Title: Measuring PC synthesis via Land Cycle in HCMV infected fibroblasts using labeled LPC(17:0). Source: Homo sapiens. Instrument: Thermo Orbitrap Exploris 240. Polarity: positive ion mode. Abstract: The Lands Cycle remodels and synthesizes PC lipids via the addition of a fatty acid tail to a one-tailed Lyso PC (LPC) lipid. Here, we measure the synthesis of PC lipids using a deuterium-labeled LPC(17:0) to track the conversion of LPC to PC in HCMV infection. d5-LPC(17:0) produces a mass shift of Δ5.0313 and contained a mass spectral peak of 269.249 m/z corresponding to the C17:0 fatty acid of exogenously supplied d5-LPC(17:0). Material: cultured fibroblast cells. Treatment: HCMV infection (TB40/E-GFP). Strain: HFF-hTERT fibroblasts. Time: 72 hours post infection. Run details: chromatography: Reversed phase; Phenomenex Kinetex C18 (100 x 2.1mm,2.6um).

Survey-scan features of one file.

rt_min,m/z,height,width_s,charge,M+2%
5.63,449.3407,2.1e5,6,1,-
5.63,537.1913,1.5e5,4,-,-
5.63,495.3078,1.4e5,5,-,-
5.63,384.3154,1.2e5,4,-,-
5.63,468.3150,1.1e5,3,-,-
5.63,767.6346,1.1e5,5,1,-
5.63,429.3187,1.1e5,4,-,-
5.63,664.5846,1.0e5,5,-,-
5.63,296.2946,9.9e4,5,-,-
5.63,494.3112,9.0e4,4,-,-
5.63,299.0616,8.6e4,24,-,-
5.63,500.4479,8.4e4,5,-,-
5.63,424.2174,7.7e4,10,-,-
5.63,625.2362,6.7e4,19,-,-
5.63,466.2750,6.0e4,5,-,-
5.63,602.4471,5.1e4,9,-,-
5.63,503.1073,5.0e4,7,-,-
5.63,617.4658,4.6e4,7,-,-
5.65,750.5269,1.3e5,6,1,-
5.65,419.2427,1.0e5,72,-,-
5.65,568.1912,8.9e4,7,-,-
5.65,718.5011,8.2e4,9,-,-
5.65,674.5043,7.6e4,41,-,-
5.65,699.2543,7.1e4,13,-,-
5.65,960.6604,6.1e4,4,-,-
5.65,455.3146,6.1e4,7,-,-
5.65,704.5145,5.8e4,4,-,-
5.65,484.3501,5.2e4,14,-,-
5.65,367.3358,5.1e4,7,-,-
5.65,383.3308,5.0e4,24,-,-
5.65,835.2367,4.9e4,13,-,-
5.65,410.3476,4.9e4,9,-,-
5.65,516.3318,4.3e4,12,-,-
5.66,677.5819,1.2e5,8,1,-
5.66,221.1172,8.9e4,13,-,-
5.66,816.6394,6.7e4,6,-,-
5.66,363.2529,6.4e4,16,-,-
5.66,311.2944,5.0e4,24,-,-
5.68,702.2129,4.3e5,4,1,48
5.68,578.4178,7.9e4,9,-,-
5.68,288.9219,7.4e4,21,-,-
5.68,437.3236,6.7e4,10,-,-
5.68,419.3521,6.3e4,4,-,-
5.68,742.5007,5.7e4,10,-,-
5.68,228.2321,4.9e4,7,-,-
5.69,825.6763,1.7e5,5,1,13
5.69,724.5117,1.3e5,8,-,-
5.69,772.6134,6.9e4,4,-,-
5.69,610.4098,4.5e4,5,-,-
5.70,286.3015,2.1e5,5,-,-
5.70,734.5325,6.2e4,11,1,-
5.70,631.4817,4.2e4,22,-,-
5.72,402.3214,4.0e5,4,1,-
5.72,394.3469,1.5e5,10,-,-
5.72,486.4153,6.1e4,4,-,-
5.72,385.2949,4.7e4,3,-,-
5.73,722.5323,1.1e5,13,-,-
5.73,728.5876,9.2e4,2,-,-
5.73,725.5151,6.2e4,6,-,-
5.73,462.2657,4.9e4,21,-,-
5.73,626.2331,4.8e4,30,-,-
5.73,809.6135,4.8e4,5,-,-
5.74,692.4855,4.5e4,18,-,-
5.76,423.3233,2.0e5,5,-,-
5.76,883.7179,1.4e5,5,1,-
5.76,441.3550,1.2e5,4,-,-
5.76,395.3501,5.7e4,8,-,-
5.76,491.4570,5.2e4,4,-,-
5.77,240.2686,7.1e4,13,-,-
5.77,494.3604,7.0e4,6,-,-
5.77,684.5615,5.6e4,7,-,-
5.77,622.4440,4.4e4,7,-,-
5.77,683.3187,4.2e4,8,-,-
5.77,572.4883,4.1e4,7,-,-
5.78,336.3260,1.4e5,6,-,-
5.78,732.5533,6.2e4,35,-,-
5.78,719.6291,6.0e4,15,1,-
5.78,1151.7032,4.6e4,4,-,-
5.80,764.5432,4.1e4,12,-,-
5.81,748.5481,3.5e5,10,1,-
5.81,941.7600,9.0e4,4,-,-
5.81,640.5354,6.0e4,4,-,-
5.83,258.2701,6.0e4,62,-,-
5.83,325.3100,5.0e4,4,-,-
5.83,678.5064,4.4e4,8,-,-
5.84,540.5348,7.3e4,12,-,-
5.84,441.3338,6.7e4,3,-,-
5.85,363.1566,8.2e4,27,-,-
5.85,1373.7984,4.9e4,5,-,-
5.87,648.4596,5.3e4,6,-,-
5.88,490.3890,3.9e5,11,1,-
5.88,435.3216,2.9e5,10,1,-
5.88,298.3103,1.6e5,3,-,-
5.88,261.1484,1.4e5,7,-,-
5.88,436.3425,7.2e4,16,-,-
5.88,481.2536,5.6e4,6,-,-
5.88,301.1409,4.7e4,16,-,-
5.88,664.4559,4.6e4,18,-,-
5.88,396.3320,4.2e4,17,-,-
5.89,464.3734,3.9e5,10,1,-
5.89,798.5868,3.8e5,4,1,12
5.89,429.2401,3.3e5,9,1,-
5.89,1169.7140,2.7e5,3,1,30
5.89,1191.6963,1.4e5,3,-,-
5.89,650.4388,8.2e4,11,-,-
5.89,467.2622,6.3e4,22,-,-
5.89,762.5269,5.8e4,22,-,-
5.89,225.1962,4.4e4,21,-,-
5.89,335.2792,4.3e4,12,-,-
5.91,722.5325,2.6e5,17,1,-
5.91,259.1903,2.0e5,5,-,-
5.91,775.5668,1.2e5,12,-,-
5.91,783.5733,1.0e5,5,-,-
5.91,430.3889,9.5e4,6,-,-
5.91,509.5038,8.4e4,4,-,-
5.91,440.3021,5.9e4,21,-,-
5.91,552.4832,4.6e4,3,-,-
5.91,630.4490,4.1e4,9,-,-
5.92,1356.8001,4.8e5,3,1,27
5.92,393.2975,3.2e5,5,1,-
5.92,1378.7821,2.6e5,3,1,46
5.92,700.8848,2.0e5,4,2,-
5.92,711.8757,1.2e5,4,2,-
5.92,458.4203,1.2e5,5,-,-
5.92,1374.8308,1.1e5,4,-,-
5.92,386.2723,5.0e4,25,-,-
5.92,476.3946,4.4e4,11,-,-
5.94,367.3182,2.4e5,4,1,-
5.94,401.3414,1.8e5,4,1,-
5.94,566.4414,1.4e5,3,-,-
5.94,345.3362,1.3e5,3,-,-
5.94,814.6026,1.1e5,5,-,-
5.94,906.2579,5.7e4,30,-,-
5.94,758.5686,5.2e4,32,-,-
5.94,819.5580,4.6e4,7,1,-
5.95,571.3967,3.6e5,4,1,-
5.95,369.3515,1.2e5,4,-,-
5.95,760.6076,8.1e4,5,-,-
5.95,531.2717,7.2e4,53,-,-
5.95,720.5169,6.7e4,27,-,-
5.95,358.3679,5.9e4,27,-,-
5.95,784.5475,5.3e4,13,-,-
5.95,544.4570,4.2e4,8,-,-
5.95,574.3160,4.1e4,25,-,-
5.96,1197.6832,3.2e5,4,1,-
5.96,762.5637,1.7e5,7,1,-
5.96,599.3457,1.5e5,4,2,-
5.96,1201.6985,1.2e5,4,-,-
5.96,642.2099,1.1e5,5,1,-
5.96,610.3365,9.8e4,3,-,-
5.96,1219.7099,9.6e4,2,-,-
5.96,795.6662,6.6e4,5,-,-
5.96,564.4023,4.3e4,3,-,-
5.96,455.3141,4.2e4,10,-,-
5.98,751.5669,8.3e4,13,-,-
5.98,474.3788,7.5e4,16,-,-
5.98,433.2501,7.0e4,16,-,-
5.98,747.5359,6.6e4,21,-,-
5.98,537.1914,5.9e4,7,-,-
5.98,862.6235,4.8e4,3,-,-
5.98,433.2983,4.3e4,22,-,-
5.99,546.4880,8.2e4,16,-,-
5.99,547.4720,5.7e4,3,-,-
6.00,884.5423,3.1e5,5,1,-
6.00,889.4975,2.0e5,3,1,-
6.00,962.6763,1.6e5,6,1,-
6.00,853.7073,1.2e5,5,1,-
6.00,660.4889,7.7e4,28,-,-
6.00,911.4791,7.3e4,6,-,-
6.02,967.6316,1.6e5,5,1,-
6.02,750.5642,1.3e5,15,-,-
6.02,746.5325,8.5e4,41,-,-
6.02,996.6454,8.0e4,4,-,-
6.02,867.5151,6.9e4,5,1,-
6.02,758.5320,6.4e4,9,1,-
6.02,514.3949,4.7e4,12,-,-
6.03,489.3127,3.1e5,17,1,-
6.03,409.3289,1.2e5,4,-,-
6.03,750.5999,1.0e5,7,1,-
6.03,760.5480,9.4e4,15,-,-
6.03,369.3364,8.8e4,3,-,-
6.03,580.4335,7.0e4,7,-,-
6.03,465.3550,6.1e4,17,-,-
6.03,425.4464,5.9e4,5,-,-
6.04,321.3151,5.0e5,5,1,-
6.04,790.5586,1.9e5,24,-,-
6.04,593.5977,1.2e5,6,1,-
6.04,323.2256,1.1e5,6,-,-
6.04,459.2004,1.1e5,5,-,-
6.04,772.5479,9.8e4,23,-,-
6.04,621.6290,9.4e4,4,-,-
6.04,911.7489,9.2e4,7,1,-
6.04,383.2834,8.5e4,6,-,-
6.04,329.2427,7.1e4,4,-,-
6.04,498.3999,7.1e4,20,-,-
6.04,376.2977,6.7e4,5,-,-
6.04,397.4153,6.4e4,6,-,-
6.04,391.2132,6.3e4,11,-,-
6.04,527.1880,6.3e4,7,-,-
6.04,818.5895,5.8e4,21,-,-
6.04,576.4176,5.7e4,13,-,-
6.04,586.4871,4.8e4,9,-,-
6.04,410.3475,4.6e4,6,-,-
6.06,541.4458,1.7e5,7,-,-
6.06,303.3045,1.6e5,4,1,-
6.06,878.7792,9.5e4,5,1,-
6.06,792.5746,5.7e4,8,-,-
6.06,483.3467,5.0e4,6,-,-
6.06,841.4972,4.2e4,5,-,-
6.07,606.4490,2.2e5,9,1,-
6.07,497.3815,9.9e4,50,-,-
6.07,523.2995,9.3e4,4,-,-
6.07,836.5421,8.4e4,9,1,-
6.07,590.4333,7.6e4,16,-,-
6.07,834.5221,6.1e4,17,-,-
6.07,426.3424,5.3e4,12,-,-
6.07,704.5199,5.1e4,7,-,-
6.07,761.5513,5.0e4,8,-,-
6.07,756.5147,5.0e4,4,-,-
6.07,642.3422,4.6e4,30,-,-
6.07,744.5163,4.5e4,37,-,-
6.07,680.5218,4.2e4,16,-,-
6.09,640.5507,1.9e5,7,1,-
6.09,585.4834,1.7e5,7,-,-
6.09,953.7036,1.4e5,6,1,-
6.09,631.4151,1.4e5,5,-,-
6.09,734.5328,1.4e5,7,1,-
6.09,367.3763,1.2e5,16,-,-
6.09,385.3465,9.7e4,5,-,-
6.09,338.2841,8.6e4,12,-,-
6.09,891.5117,8.4e4,6,-,-
6.09,886.5553,7.5e4,11,1,-
6.09,621.3865,6.8e4,4,-,-
6.09,648.4052,6.2e4,6,-,-
6.09,678.5063,5.4e4,12,-,-
6.09,503.1075,5.2e4,14,-,-
6.09,219.1743,5.1e4,12,-,-
6.10,425.3624,4.4e5,7,1,-
6.10,650.4751,3.6e5,7,1,-
6.10,673.5273,2.0e5,7,1,-
6.10,425.3389,1.1e5,5,-,-
6.10,791.5618,9.9e4,18,-,-
6.10,1044.6425,7.8e4,3,-,-
6.10,796.5471,6.4e4,23,-,-
6.10,542.4496,6.2e4,7,-,-
6.10,710.5325,5.6e4,7,-,-
6.10,429.0887,4.5e4,9,-,-
6.10,931.7175,4.2e4,3,-,-
6.11,471.2140,1.5e5,28,1,-
6.11,1243.7521,1.3e5,2,-,-
6.11,1022.6610,1.2e5,4,1,-
6.11,1167.7347,9.4e4,3,-,-
6.11,969.7908,7.5e4,3,-,-
6.11,1265.7337,6.5e4,4,-,-
6.11,405.2999,6.1e4,16,-,-
6.13,817.4982,1.3e5,6,1,-
6.13,769.4981,1.2e5,5,-,-
6.13,798.5624,1.1e5,11,1,-
6.13,572.4366,9.3e4,64,-,-
6.13,764.5427,7.8e4,5,-,-
6.13,683.3184,4.3e4,30,-,-
6.13,475.3996,4.3e4,19,-,-
6.13,702.3990,4.1e4,5,-,-
6.14,719.5692,2.8e5,7,1,-
6.14,812.5419,2.3e5,7,1,-
6.14,839.4798,6.7e4,3,-,-
6.14,879.4980,6.0e4,7,1,-
6.14,597.4876,5.8e4,4,-,-
6.14,790.5948,4.6e4,13,1,-
6.15,874.5426,9.3e4,6,1,-
6.15,862.5576,4.8e4,7,-,-
6.15,741.5509,4.6e4,7,-,-
6.15,658.4803,4.5e4,8,-,-
6.17,887.6918,4.9e4,5,-,-
6.17,737.5516,4.7e4,16,-,-
6.18,1244.7839,2.2e5,4,1,-
6.18,934.6385,2.1e5,6,1,27
6.18,708.5625,7.4e4,3,-,-
6.18,786.5637,5.1e4,21,-,-
6.18,691.5379,4.9e4,6,-,-
6.18,1011.6641,4.3e4,3,-,-
6.20,532.4360,7.3e4,7,-,-
6.20,1275.7372,5.5e4,3,-,-
6.20,277.1797,5.4e4,8,-,-
6.20,586.4383,4.7e4,5,-,-
6.21,549.4877,3.4e5,5,1,9
6.21,831.4986,2.6e5,5,1,-
6.21,341.2685,2.3e5,15,1,-
6.21,385.2738,1.5e5,4,1,-
6.21,679.5978,1.1e5,5,1,-
6.21,544.4572,8.3e4,8,1,-
6.21,661.5276,8.3e4,7,-,-
6.21,933.4826,7.3e4,4,-,-
6.21,1384.8319,5.0e4,4,-,-
6.21,573.4915,4.4e4,6,-,-
6.22,520.4360,4.7e5,18,1,7
6.22,507.3655,4.6e5,14,-,-
6.22,821.5317,2.7e5,5,1,24
6.22,865.4954,2.5e5,7,1,17
6.22,826.5432,1.8e5,5,1,-
6.22,809.5167,1.3e5,5,1,-
6.22,506.4203,1.2e5,17,1,-
6.22,853.4801,9.0e4,5,1,-
6.22,814.5590,7.6e4,11,-,-
6.22,226.2529,6.4e4,4,-,-
6.22,819.5141,5.0e4,8,-,-
6.24,441.2975,4.0e5,19,-,-
6.24,762.5645,1.2e5,9,-,-
6.24,816.5743,6.1e4,6,-,-
6.24,773.5321,5.1e4,5,-,-
6.24,471.4046,4.8e4,44,-,-
6.25,1040.6717,2.7e5,4,1,25
6.25,1062.6538,1.8e5,3,1,-
6.25,795.5142,9.3e4,8,1,-
6.25,558.4210,4.7e4,69,-,-
6.26,1181.7510,2.7e5,4,1,23
6.26,420.3189,2.4e5,19,1,-
6.26,1203.7330,1.5e5,3,1,-
6.28,664.4910,1.9e5,10,-,-
6.28,717.5537,1.9e5,7,1,-
6.28,442.3009,1.1e5,20,-,-
6.28,736.5484,9.5e4,13,-,-
6.28,803.5214,8.7e4,8,1,-
6.28,724.5483,6.8e4,7,-,-
6.29,852.5585,5.2e5,6,1,14
6.29,835.5324,2.4e5,7,1,17
6.29,716.2289,1.5e5,4,1,-
6.29,508.3689,1.2e5,14,-,-
6.29,721.5852,6.2e4,5,1,-
6.29,947.4835,5.1e4,6,-,-
6.31,900.5583,3.3e5,4,1,-
6.31,774.5636,2.1e5,38,-,-
6.31,879.4957,2.0e5,6,1,-
6.31,623.5031,1.6e5,5,1,-
6.31,927.4954,9.9e4,4,1,-
6.31,581.4539,5.1e4,6,-,-
6.32,905.5142,2.4e5,4,1,-
6.32,804.6108,1.9e5,14,1,18
6.32,1251.7543,9.4e4,6,-,-
6.32,864.5738,9.3e4,7,1,-
6.32,665.4945,8.4e4,9,-,-
6.32,869.5292,6.7e4,5,-,-
6.32,1230.7761,6.0e4,4,-,-
6.32,687.5431,5.4e4,10,-,-
6.32,421.3288,4.5e4,6,-,-
6.33,859.5329,3.7e5,4,1,-
6.33,903.4955,2.4e5,5,1,-
6.33,694.5224,9.5e4,4,-,-
6.33,453.3938,5.8e4,16,-,-
6.33,722.5689,5.1e4,10,-,-
6.33,752.5697,4.3e4,10,-,-
6.35,1090.6662,2.0e5,4,1,21
6.35,1072.6556,1.3e5,4,1,-
6.35,1006.6655,1.1e5,3,-,-
6.35,1114.6466,1.0e5,4,-,-
6.35,680.5222,9.3e4,7,-,-
6.35,971.4834,8.3e4,3,-,-
6.35,1062.6326,7.5e4,4,-,-
6.35,1104.6182,7.1e4,3,-,-
6.35,1068.6846,6.9e4,4,-,-
6.35,1089.6698,6.1e4,3,-,-
6.35,523.3395,5.9e4,14,-,-
6.35,588.5106,5.3e4,16,-,-
6.35,546.3596,4.8e4,12,-,-
6.35,770.5310,4.4e4,45,-,-
6.36,771.5139,3.6e5,4,1,-
6.36,766.5588,1.6e5,4,1,-
6.36,749.5319,1.6e5,4,1,-
6.36,800.5795,1.4e5,35,1,-
6.36,572.4883,1.3e5,16,-,-
6.36,793.4958,1.2e5,5,1,-
6.36,313.2737,1.1e5,5,-,-
6.36,448.2693,6.0e4,41,-,-
6.36,455.3134,5.8e4,21,-,-
6.36,382.1706,5.5e4,20,-,-
6.36,1108.6295,4.8e4,3,-,-
6.37,765.5121,8.7e4,9,-,-
6.37,954.5146,7.9e4,3,-,-
6.37,840.5585,4.2e4,4,-,-
6.39,721.6447,2.6e5,12,1,-
6.39,931.5301,2.3e5,5,1,-
6.39,649.5187,1.2e5,4,1,-
6.39,433.3312,1.1e5,16,1,-
6.39,534.4517,8.6e4,14,-,-
6.39,953.5121,7.3e4,5,-,-
6.39,816.5741,6.7e4,7,-,-
6.39,845.5134,5.5e4,4,-,-
6.39,488.3945,5.0e4,3,-,-
6.39,700.2519,5.0e4,53,-,-
6.39,681.5255,4.5e4,7,-,-
6.39,705.5534,4.4e4,5,-,-
6.39,566.4543,4.3e4,12,-,-
6.39,788.5794,4.3e4,38,-,-
6.40,926.5737,3.4e5,5,1,-
6.40,563.5031,8.1e4,4,-,-
6.40,1014.4900,5.1e4,4,-,-
6.40,764.5431,4.9e4,7,-,-
6.41,997.4986,1.3e5,5,1,-
6.41,517.4466,7.8e4,63,-,-
6.41,592.4704,5.2e4,10,-,-
